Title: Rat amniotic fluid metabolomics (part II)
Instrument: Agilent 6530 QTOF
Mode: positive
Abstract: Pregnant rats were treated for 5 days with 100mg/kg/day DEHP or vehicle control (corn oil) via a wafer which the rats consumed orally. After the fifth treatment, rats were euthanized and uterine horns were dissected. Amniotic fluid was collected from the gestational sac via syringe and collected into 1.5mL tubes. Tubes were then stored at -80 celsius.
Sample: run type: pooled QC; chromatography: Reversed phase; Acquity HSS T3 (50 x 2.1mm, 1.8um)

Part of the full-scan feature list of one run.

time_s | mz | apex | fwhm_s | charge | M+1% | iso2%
1373 | 927.733 | 2.4e3 | 20 | - | - | -
1373 | 431.307 | 2.0e3 | 4 | - | - | -
1373 | 915.706 | 6.0e3 | 24 | 1 | 71 | -
1373 | 341.351 | 5.5e3 | 5 | 1 | 35 | -
1373 | 533.357 | 2.0e3 | 4 | - | - | -
1374 | 363.330 | 1.1e4 | 3 | - | - | -
1374 | 539.392 | 6.4e3 | 5 | 1 | 46 | -
1374 | 127.980 | 4.7e3 | 7 | - | - | -
1374 | 169.988 | 4.7e3 | 27 | - | - | -
1374 | 445.303 | 3.9e3 | 5 | - | - | -
1374 | 323.232 | 3.9e3 | 3 | - | - | -
1374 | 823.577 | 3.4e3 | 3 | 1 | 50 | -
1374 | 489.332 | 2.7e3 | 5 | - | - | -
1374 | 615.459 | 2.3e3 | 9 | - | - | -
1374 | 308.200 | 2.1e3 | 6 | - | - | -
1374 | 866.689 | 2.0e3 | 24 | - | - | -
1374 | 691.498 | 1.0e4 | 3 | 1 | 42 | -
1374 | 181.623 | 8.7e3 | 3 | - | - | -
1374 | 735.526 | 7.1e3 | 4 | 1 | 45 | -
1374 | 341.187 | 7.1e3 | 2 | - | - | -
1374 | 577.449 | 4.7e3 | 2 | 1 | 51 | -
1374 | 779.550 | 4.4e3 | 3 | - | - | -
1374 | 780.551 | 3.6e3 | 4 | - | - | -
1374 | 161.110 | 3.3e3 | 4 | - | - | -
1375 | 174.632 | 9.4e3 | 4 | 2 | 29 | -
1375 | 364.217 | 8.5e3 | 3 | - | - | -
1375 | 317.248 | 7.6e3 | 2 | 1 | 26 | -
1375 | 378.211 | 6.9e3 | 3 | - | - | -
1375 | 630.512 | 6.0e3 | 2 | - | - | -
1375 | 57.070 | 5.6e3 | 3 | - | - | -
1375 | 178.102 | 5.2e3 | 3 | - | - | -
1375 | 394.265 | 5.0e3 | 3 | - | - | -
1375 | 195.145 | 4.5e3 | 4 | - | - | -
1375 | 71.086 | 4.2e3 | 3 | - | - | -
1375 | 679.512 | 3.9e3 | 2 | - | - | -
1375 | 405.239 | 3.8e3 | 3 | - | - | -
1375 | 283.266 | 3.3e3 | 3 | - | - | -
1375 | 210.599 | 3.2e3 | 4 | - | - | -
1375 | 451.167 | 3.2e3 | 4 | - | - | -
1375 | 161.608 | 3.1e3 | 2 | - | - | -
1375 | 643.441 | 2.5e3 | 4 | - | - | -
1375 | 305.020 | 2.4e3 | 35 | - | - | -
1375 | 923.685 | 2.0e3 | 2 | - | - | -
1375 | 355.368 | 1.9e3 | 4 | - | - | -
1375 | 199.135 | 5.7e3 | 3 | - | - | -
1375 | 219.648 | 3.5e3 | 3 | - | - | -
1375 | 368.222 | 3.2e3 | 3 | - | - | -
1375 | 443.275 | 3.1e3 | 2 | - | - | -
1376 | 433.283 | 3.8e3 | 2 | - | - | -
1376 | 293.246 | 7.6e3 | 3 | - | - | -
1376 | 354.205 | 2.9e3 | 4 | - | - | -
1376 | 653.481 | 2.8e3 | 3 | 1 | 49 | -
1376 | 591.458 | 2.0e3 | 4 | - | - | -
1377 | 186.117 | 1.1e4 | 3 | - | - | -
1377 | 349.273 | 8.7e3 | 7 | - | - | -
1377 | 411.238 | 6.5e3 | 6 | 1 | 38 | -
1377 | 166.100 | 6.2e3 | 4 | - | - | -
1377 | 713.569 | 6.0e3 | 14 | 1 | 51 | -
1377 | 351.259 | 4.1e3 | 6 | - | - | -
1377 | 592.487 | 3.3e3 | 3 | - | - | -
1377 | 392.196 | 2.6e3 | 2 | - | - | -
1377 | 315.228 | 2.0e3 | 2 | - | - | -
1377 | 641.480 | 2.0e3 | 4 | - | - | -
1377 | 350.241 | 1.1e4 | 5 | - | - | -
1377 | 349.271 | 8.7e3 | 5 | - | - | -
1377 | 135.927 | 4.1e3 | 24 | - | - | -
1377 | 175.622 | 3.7e3 | 6 | - | - | -
1377 | 355.235 | 2.6e3 | 3 | - | - | -
1377 | 565.412 | 2.3e3 | 6 | 1 | 48 | -
1378 | 193.126 | 7.5e3 | 12 | - | - | -
1378 | 146.958 | 3.2e3 | 78 | - | - | -
1378 | 97.971 | 2.6e3 | 4 | - | - | -
1378 | 907.707 | 1.9e3 | 23 | - | - | -
1378 | 465.370 | 4.0e3 | 10 | - | - | -
1378 | 161.971 | 2.2e3 | 9 | - | - | -
1378 | 323.240 | 2.1e3 | 4 | - | - | -
1379 | 379.285 | 5.5e3 | 10 | 1 | 40 | -
1379 | 167.067 | 4.4e3 | 3 | - | - | -
1379 | 286.253 | 3.8e3 | 3 | - | - | -
1379 | 351.267 | 3.6e3 | 6 | - | - | -
1379 | 234.152 | 2.6e3 | 13 | - | - | -
1379 | 100.961 | 2.3e3 | 17 | - | - | -
1379 | 214.640 | 2.2e3 | 12 | - | - | -
1379 | 457.329 | 2.0e3 | 11 | - | - | -
1379 | 185.112 | 5.3e3 | 6 | - | - | -
1379 | 694.450 | 2.4e3 | 2 | - | - | -
1379 | 469.345 | 2.0e3 | 8 | - | - | -
1379 | 203.054 | 2.0e3 | 5 | - | - | -
1380 | 650.426 | 4.2e3 | 3 | 2 | 70 | -
1380 | 672.436 | 3.1e3 | 3 | 2 | 77 | -
1380 | 361.314 | 2.3e3 | 6 | - | - | -
1380 | 606.396 | 6.8e3 | 3 | 2 | 60 | -
1380 | 628.409 | 5.8e3 | 3 | 2 | 61 | -
1380 | 367.367 | 5.2e3 | 3 | 1 | 37 | -
1380 | 637.390 | 2.3e3 | 2 | - | - | -
1380 | 97.974 | 2.2e3 | 6 | - | - | -
1380 | 607.401 | 2.1e3 | 3 | - | - | -
1381 | 420.280 | 1.0e4 | 3 | - | - | -
1381 | 562.369 | 9.1e3 | 3 | 2 | 55 | -
1381 | 381.383 | 8.2e3 | 3 | 1 | 27 | -
1381 | 374.284 | 7.8e3 | 3 | 1 | 32 | 13
1381 | 584.383 | 7.0e3 | 3 | 2 | 62 | -
1381 | 347.230 | 6.3e3 | 3 | - | - | -
1381 | 392.246 | 4.1e3 | 3 | - | - | -
1381 | 438.254 | 3.6e3 | 3 | - | - | -
1381 | 208.155 | 3.3e3 | 2 | - | - | -
1381 | 421.289 | 2.9e3 | 2 | - | - | -
1381 | 593.357 | 2.8e3 | 3 | - | - | -
1381 | 174.118 | 2.5e3 | 3 | - | - | -
1381 | 540.358 | 9.2e3 | 3 | 2 | 58 | -
1381 | 518.344 | 8.8e3 | 3 | 2 | 58 | -
1381 | 154.102 | 7.7e3 | 4 | 2 | 28 | -
1381 | 367.202 | 2.8e3 | 3 | - | - | -
1381 | 517.378 | 2.0e3 | 6 | - | - | -
1381 | 549.829 | 2.0e3 | 3 | - | - | -
1382 | 174.619 | 9.3e3 | 4 | - | - | -
1382 | 496.329 | 8.1e3 | 2 | 2 | 49 | -
1382 | 474.320 | 6.6e3 | 3 | 2 | 56 | -
1382 | 144.979 | 5.0e3 | 8 | - | - | -
1382 | 527.316 | 3.8e3 | 3 | 2 | 42 | -
1382 | 551.363 | 3.7e3 | 4 | - | - | -
1382 | 64.016 | 2.7e3 | 11 | - | - | -
1382 | 98.962 | 5.9e3 | 105 | - | - | -
1382 | 185.109 | 5.7e3 | 7 | - | - | -
1382 | 144.977 | 4.9e3 | 39 | - | - | -
1382 | 452.304 | 4.8e3 | 3 | 2 | 49 | -
1382 | 220.647 | 3.2e3 | 18 | - | - | -
1382 | 439.312 | 3.2e3 | 4 | - | - | -
1382 | 505.305 | 3.0e3 | 2 | - | - | -
1383 | 176.953 | 6.5e3 | 24 | - | - | -
1383 | 147.954 | 5.5e3 | 21 | - | - | -
1383 | 430.292 | 3.3e3 | 3 | - | - | -
1383 | 793.566 | 2.6e3 | 3 | - | - | -
1383 | 158.997 | 2.4e3 | 18 | - | - | -
1383 | 837.596 | 2.1e3 | 3 | - | - | -
1383 | 398.759 | 2.0e3 | 4 | - | - | -
1383 | 188.918 | 4.4e3 | 17 | - | - | -
1383 | 705.514 | 3.2e3 | 3 | 1 | 37 | -
1383 | 749.543 | 3.1e3 | 4 | - | - | -
1384 | 174.957 | 1.0e4 | 23 | - | - | -
1384 | 346.308 | 6.7e3 | 3 | - | - | -
1384 | 324.327 | 3.4e3 | 3 | - | - | -
1384 | 661.487 | 2.7e3 | 3 | - | - | -
1384 | 155.128 | 2.1e3 | 33 | - | - | -
1384 | 311.236 | 6.1e3 | 3 | 1 | 28 | -
1384 | 617.464 | 4.4e3 | 3 | - | - | -
1384 | 386.252 | 4.1e3 | 3 | - | - | -
1384 | 464.368 | 3.3e3 | 3 | - | - | -
1384 | 199.125 | 2.8e3 | 3 | - | - | -
1384 | 475.245 | 2.7e3 | 3 | - | - | -
1384 | 71.086 | 2.7e3 | 3 | - | - | -
1384 | 573.431 | 2.5e3 | 3 | - | - | -
1385 | 391.285 | 1.1e4 | 3 | 1 | 33 | -
1385 | 436.343 | 7.9e3 | 3 | - | - | -
1385 | 803.547 | 4.6e3 | 2 | - | - | -
1385 | 74.096 | 4.3e3 | 4 | - | - | -
1385 | 529.406 | 3.3e3 | 3 | - | - | -
1385 | 256.143 | 3.2e3 | 2 | - | - | -
1385 | 493.211 | 2.6e3 | 3 | - | - | -
1385 | 97.971 | 2.2e3 | 61 | - | - | -
1385 | 182.977 | 5.0e3 | 20 | - | - | -
1385 | 128.983 | 2.4e3 | 11 | - | - | -
1385 | 437.340 | 2.2e3 | 3 | - | - | -
1385 | 473.346 | 2.1e3 | 6 | - | - | -
1386 | 117.956 | 2.3e3 | 17 | - | - | -
1386 | 403.218 | 6.5e3 | 2 | - | - | -
1386 | 115.958 | 6.1e3 | 17 | - | - | -
1386 | 235.168 | 3.9e3 | 3 | - | - | -
1386 | 249.183 | 3.4e3 | 3 | - | - | -
1386 | 156.985 | 3.0e3 | 23 | - | - | -
1386 | 357.230 | 2.3e3 | 3 | - | - | -
1386 | 221.151 | 2.3e3 | 16 | - | - | -
1386 | 179.731 | 2.3e3 | 3 | - | - | -
1387 | 497.365 | 8.4e3 | 3 | 1 | 30 | 17
1387 | 181.111 | 7.9e3 | 3 | - | - | -
1387 | 269.227 | 4.5e3 | 3 | - | - | -
1387 | 369.353 | 3.6e3 | 13 | - | - | -
1387 | 307.245 | 2.2e3 | 4 | - | - | -
1387 | 398.763 | 2.2e3 | 12 | - | - | -
1388 | 485.360 | 3.4e3 | 4 | 1 | 38 | -
1388 | 200.131 | 2.2e3 | 16 | - | - | -
1389 | 267.268 | 3.6e3 | 8 | - | - | -
1389 | 263.236 | 3.5e3 | 2 | - | - | -
1389 | 373.244 | 3.0e3 | 4 | - | - | -
1389 | 128.979 | 2.0e3 | 4 | - | - | -
1389 | 473.352 | 2.0e3 | 5 | - | - | -
1389 | 309.746 | 2.6e3 | 3 | - | - | -
1389 | 469.362 | 2.1e3 | 6 | - | - | -
1390 | 483.348 | 9.8e3 | 3 | 1 | 34 | -
1390 | 127.964 | 6.7e3 | 3 | - | - | -
1390 | 369.233 | 1.0e4 | 4 | 1 | 26 | -
1390 | 312.327 | 7.8e3 | 3 | 1 | 22 | -
1390 | 691.457 | 6.5e3 | 3 | 1 | 37 | -
1390 | 421.257 | 5.6e3 | 4 | - | - | -
1390 | 391.217 | 5.6e3 | 3 | - | - | -
1390 | 465.370 | 5.5e3 | 4 | - | - | -
1390 | 380.226 | 5.4e3 | 3 | - | - | -
1390 | 939.705 | 5.2e3 | 5 | 1 | 67 | -
1390 | 917.718 | 4.5e3 | 5 | 1 | 54 | 27
1390 | 933.715 | 3.7e3 | 4 | 1 | 62 | -
1390 | 619.490 | 3.5e3 | 5 | 1 | 54 | -
1390 | 327.220 | 3.5e3 | 3 | - | - | -
1391 | 629.478 | 9.7e3 | 3 | 1 | 45 | -
1391 | 427.252 | 8.3e3 | 3 | 1 | 23 | -
1391 | 935.729 | 6.7e3 | 4 | 1 | 61 | 29
1391 | 203.143 | 6.6e3 | 4 | 2 | 25 | -
1391 | 647.451 | 5.5e3 | 3 | 1 | 41 | 54
1391 | 355.252 | 4.8e3 | 3 | - | - | -
1391 | 390.334 | 4.3e3 | 3 | - | - | -
1391 | 444.252 | 3.7e3 | 3 | - | - | -
1391 | 211.608 | 3.4e3 | 4 | - | - | -
1391 | 501.382 | 2.9e3 | 5 | - | - | -
1391 | 224.607 | 2.7e3 | 4 | - | - | -
1391 | 683.510 | 2.5e3 | 4 | - | - | -
1391 | 411.248 | 2.4e3 | 4 | - | - | -
1391 | 343.739 | 2.4e3 | 3 | - | - | -
1391 | 440.184 | 2.3e3 | 3 | - | - | -
1391 | 780.551 | 2.3e3 | 3 | - | - | -
1391 | 725.532 | 2.1e3 | 3 | - | - | -
1391 | 915.704 | 5.8e3 | 5 | - | - | -
1391 | 941.717 | 5.1e3 | 5 | 1 | 52 | 26
1391 | 169.986 | 5.0e3 | 5 | - | - | -
1391 | 889.690 | 4.8e3 | 6 | 1 | 62 | -
1391 | 865.689 | 4.2e3 | 5 | 1 | 59 | -
1391 | 453.183 | 3.5e3 | 5 | - | - | -
1391 | 162.117 | 2.9e3 | 5 | - | - | -
1391 | 953.736 | 2.6e3 | 4 | 1 | 63 | -
1391 | 719.559 | 2.3e3 | 5 | 1 | 58 | 56
1391 | 445.260 | 1.9e3 | 4 | - | - | -
1392 | 927.735 | 2.3e3 | 5 | 1 | 73 | -
1392 | 205.988 | 2.1e3 | 39 | - | - | -
1393 | 680.530 | 5.6e3 | 2 | - | - | -
1393 | 667.275 | 4.2e3 | 4 | 1 | 48 | -
1393 | 605.235 | 3.9e3 | 4 | - | - | -
1393 | 299.141 | 2.2e3 | 3 | - | - | -
1393 | 315.136 | 1.9e3 | 3 | - | - | -
1394 | 997.896 | 8.8e3 | 3 | 1 | 75 | -
1394 | 731.593 | 5.0e3 | 4 | 1 | 53 | 51
1394 | 581.244 | 4.8e3 | 3 | 1 | 55 | -
1394 | 438.268 | 4.1e3 | 4 | - | - | -
1394 | 511.296 | 3.9e3 | 3 | 1 | 41 | -
1394 | 603.223 | 3.7e3 | 4 | - | - | -
1394 | 419.289 | 3.6e3 | 6 | - | - | -
1394 | 552.253 | 3.0e3 | 3 | - | - | -
1394 | 418.282 | 2.6e3 | 5 | - | - | -
1394 | 707.329 | 2.4e3 | 4 | 1 | 53 | -
1394 | 648.941 | 2.4e3 | 2 | - | - | -
1394 | 420.285 | 2.3e3 | 4 | - | - | -
1394 | 960.552 | 2.2e3 | 3 | - | - | -
1394 | 428.306 | 2.0e3 | 4 | - | - | -
1394 | 359.312 | 2.0e3 | 3 | - | - | -
1394 | 721.310 | 1.9e3 | 4 | - | - | -
1394 | 749.600 | 1.0e4 | 3 | 1 | 55 | 54
1394 | 376.300 | 7.6e3 | 7 | - | - | -
1394 | 767.572 | 5.6e3 | 4 | 1 | 49 | 75
1394 | 780.599 | 4.2e3 | 4 | - | - | -
1394 | 872.300 | 4.1e3 | 2 | 2 | 107 | -
1394 | 490.284 | 3.9e3 | 4 | 1 | 30 | -
1394 | 802.624 | 3.8e3 | 4 | 1 | 63 | -
1394 | 770.588 | 3.7e3 | 4 | 1 | 65 | 30
1394 | 240.628 | 3.3e3 | 4 | - | - | -
1394 | 703.627 | 3.0e3 | 2 | 2 | 92 | -
1394 | 409.311 | 2.7e3 | 3 | - | - | -
1394 | 398.259 | 2.5e3 | 4 | - | - | -
1394 | 845.575 | 2.3e3 | 3 | - | - | -
1394 | 406.319 | 2.0e3 | 4 | - | - | -
1394 | 321.314 | 2.0e3 | 3 | - | - | -
1394 | 337.332 | 1.9e3 | 3 | - | - | -
1395 | 344.350 | 9.9e3 | 4 | 1 | 31 | -
1395 | 724.591 | 4.9e3 | 4 | 1 | 69 | 29
1395 | 534.968 | 3.9e3 | 3 | 2 | 87 | -
1395 | 414.264 | 3.0e3 | 7 | - | - | -
1395 | 526.245 | 2.9e3 | 4 | - | - | -
1395 | 412.266 | 7.4e3 | 5 | - | - | -
1395 | 442.265 | 5.9e3 | 4 | - | - | -
1395 | 465.291 | 3.4e3 | 5 | - | - | -
1395 | 253.626 | 2.9e3 | 4 | - | - | -
1395 | 399.258 | 2.8e3 | 4 | - | - | -
1395 | 407.317 | 2.7e3 | 5 | - | - | -
1395 | 190.644 | 2.6e3 | 5 | - | - | -
1395 | 603.366 | 2.4e3 | 3 | - | - | -
1395 | 678.524 | 2.4e3 | 4 | - | - | -
1395 | 736.588 | 2.0e3 | 2 | - | - | -
1397 | 128.981 | 2.1e3 | 8 | - | - | -
1398 | 686.454 | 2.4e3 | 4 | 2 | 69 | -
1398 | 425.254 | 2.0e3 | 6 | - | - | -
1398 | 220.648 | 4.0e3 | 15 | - | - | -
1398 | 664.438 | 3.7e3 | 4 | 1 | 33 | -
1398 | 336.225 | 2.6e3 | 5 | - | - | -
1398 | 182.630 | 2.1e3 | 10 | - | - | -
1399 | 642.425 | 4.7e3 | 3 | 2 | 87 | -
1399 | 221.148 | 2.2e3 | 15 | - | - | -
1399 | 620.413 | 6.0e3 | 4 | 2 | 68 | -
1399 | 323.776 | 3.1e3 | 3 | - | - | -
1399 | 100.963 | 2.1e3 | 12 | - | - | -
1400 | 196.136 | 1.1e4 | 3 | 2 | 30 | -
1400 | 463.356 | 1.0e4 | 3 | 1 | 36 | -
1400 | 598.400 | 7.7e3 | 4 | 2 | 53 | -
1400 | 310.750 | 5.0e3 | 3 | - | - | -
1400 | 369.353 | 4.0e3 | 10 | 1 | 27 | -
1400 | 271.262 | 2.9e3 | 3 | - | - | -
1400 | 309.206 | 2.6e3 | 10 | - | - | -
1400 | 200.134 | 2.2e3 | 14 | - | - | -
1400 | 576.385 | 7.5e3 | 3 | 2 | 64 | -
1401 | 554.371 | 8.0e3 | 3 | 2 | 65 | -
1401 | 411.322 | 2.7e3 | 3 | - | - | -
1401 | 532.358 | 7.2e3 | 3 | 2 | 73 | -
1401 | 386.339 | 5.6e3 | 3 | 1 | 25 | -
1401 | 563.347 | 3.3e3 | 4 | 1 | 33 | -
1401 | 585.358 | 2.8e3 | 4 | - | - | -
1401 | 343.259 | 2.2e3 | 6 | - | - | -
1401 | 563.842 | 1.9e3 | 2 | 2 | 55 | -
1402 | 510.346 | 7.4e3 | 3 | 2 | 55 | -
1402 | 488.334 | 6.1e3 | 3 | 2 | 68 | -
1402 | 393.285 | 4.6e3 | 2 | - | - | -
1402 | 205.124 | 2.9e3 | 3 | - | - | -
1402 | 541.334 | 2.8e3 | 5 | 2 | 69 | -
1402 | 158.997 | 2.5e3 | 19 | - | - | -
1402 | 394.272 | 2.0e3 | 4 | - | - | -
1402 | 133.972 | 1.9e3 | 7 | - | - | -
1403 | 295.196 | 3.1e3 | 18 | - | - | -
1403 | 466.823 | 2.7e3 | 3 | - | - | -
1403 | 103.962 | 2.2e3 | 81 | - | - | -
1403 | 465.372 | 8.3e3 | 3 | - | - | -
1403 | 139.987 | 5.1e3 | 105 | - | - | -
1403 | 865.676 | 4.2e3 | 3 | 1 | 57 | -
1403 | 444.308 | 3.5e3 | 3 | - | - | -
1403 | 497.311 | 2.7e3 | 3 | 2 | 48 | -
1403 | 597.394 | 2.1e3 | 5 | - | - | -
1404 | 422.303 | 2.9e3 | 4 | - | - | -
1404 | 336.223 | 2.8e3 | 44 | - | - | -
1404 | 571.400 | 2.7e3 | 3 | 1 | 40 | -
1404 | 455.343 | 2.4e3 | 5 | - | - | -
1404 | 821.602 | 2.3e3 | 4 | 1 | 48 | -
1404 | 364.258 | 2.1e3 | 3 | - | - | -
1404 | 117.957 | 2.0e3 | 17 | - | - | -
1404 | 191.022 | 1.9e3 | 21 | - | - | -
1404 | 182.975 | 4.3e3 | 18 | - | - | -
1404 | 421.333 | 2.3e3 | 3 | - | - | -
1405 | 777.575 | 2.4e3 | 3 | - | - | -
1405 | 611.409 | 6.3e3 | 3 | 1 | 46 | -
1405 | 352.357 | 3.0e3 | 3 | - | - | -
1405 | 733.549 | 2.2e3 | 4 | 1 | 48 | -
1405 | 211.934 | 2.1e3 | 36 | - | - | -
1406 | 374.340 | 9.4e3 | 3 | 1 | 34 | -
1406 | 316.252 | 8.0e3 | 3 | 2 | 42 | -
1406 | 319.259 | 3.2e3 | 2 | 1 | 30 | -
1406 | 501.359 | 2.6e3 | 4 | 1 | 42 | -
1406 | 689.518 | 2.2e3 | 4 | 1 | 53 | -
1407 | 185.110 | 5.8e3 | 23 | - | - | -
1407 | 369.276 | 5.3e3 | 3 | - | - | -
1407 | 645.493 | 2.3e3 | 4 | - | - | -
1407 | 347.293 | 7.3e3 | 3 | - | - | -
1407 | 601.467 | 2.9e3 | 3 | - | - | -
1408 | 156.986 | 3.0e3 | 47 | - | - | -
1408 | 557.439 | 2.3e3 | 4 | 1 | 47 | -
1408 | 941.720 | 5.7e3 | 28 | 1 | 65 | 32
1408 | 473.358 | 4.8e3 | 4 | 1 | 36 | -
1408 | 889.691 | 4.6e3 | 19 | 1 | 64 | -
1408 | 229.944 | 2.4e3 | 34 | - | - | -
1408 | 433.335 | 2.2e3 | 5 | - | - | -
1409 | 939.708 | 4.7e3 | 29 | - | - | -
1409 | 304.261 | 3.0e3 | 43 | - | - | -
1409 | 513.411 | 2.5e3 | 4 | 1 | 38 | -
1409 | 633.355 | 8.4e3 | 4 | 2 | 71 | -
1409 | 185.989 | 6.2e3 | 105 | - | - | -
1409 | 425.356 | 3.3e3 | 3 | - | - | -
1409 | 865.689 | 3.1e3 | 32 | 1 | 65 | -
1409 | 381.332 | 2.8e3 | 4 | - | - | -
1409 | 74.097 | 2.2e3 | 30 | - | - | -
1409 | 467.102 | 2.1e3 | 2 | - | - | -
1410 | 187.983 | 4.5e3 | 105 | - | - | -
1410 | 713.570 | 4.2e3 | 25 | 1 | 51 | -
1410 | 955.751 | 2.3e3 | 13 | 1 | 72 | -
1411 | 167.066 | 5.1e3 | 27 | - | - | -
1411 | 935.729 | 4.7e3 | 20 | 1 | 56 | 30
1411 | 421.334 | 2.7e3 | 6 | - | - | -
1411 | 915.706 | 5.7e3 | 26 | - | - | -
1411 | 717.558 | 3.6e3 | 4 | 1 | 54 | 25
1411 | 305.018 | 2.7e3 | 45 | - | - | -
1411 | 304.944 | 1.9e3 | 5 | - | - | -
1412 | 378.256 | 8.9e3 | 3 | 2 | 43 | -
1412 | 445.367 | 3.8e3 | 3 | - | - | -
1412 | 271.681 | 2.7e3 | 4 | - | - | -
1412 | 127.956 | 8.0e3 | 11 | - | - | -
1412 | 188.978 | 5.8e3 | 80 | - | - | -
1412 | 127.979 | 5.6e3 | 7 | - | - | -
1412 | 323.229 | 2.6e3 | 30 | - | - | -
1412 | 251.165 | 1.9e3 | 3 | - | - | -
1413 | 455.331 | 4.5e3 | 13 | - | - | -
1413 | 182.972 | 4.4e3 | 32 | - | - | -
1413 | 309.208 | 2.6e3 | 6 | - | - | -
1413 | 178.950 | 2.1e3 | 11 | - | - | -
1413 | 173.962 | 4.8e3 | 80 | - | - | -
1413 | 182.630 | 2.0e3 | 5 | - | - | -
1413 | 191.022 | 1.9e3 | 10 | - | - | -
1414 | 157.083 | 2.0e3 | 71 | - | - | -
1414 | 210.170 | 1.1e4 | 4 | 2 | 31 | -
1414 | 424.311 | 7.2e3 | 4 | - | - | -
1414 | 189.656 | 6.5e3 | 4 | 2 | 30 | -
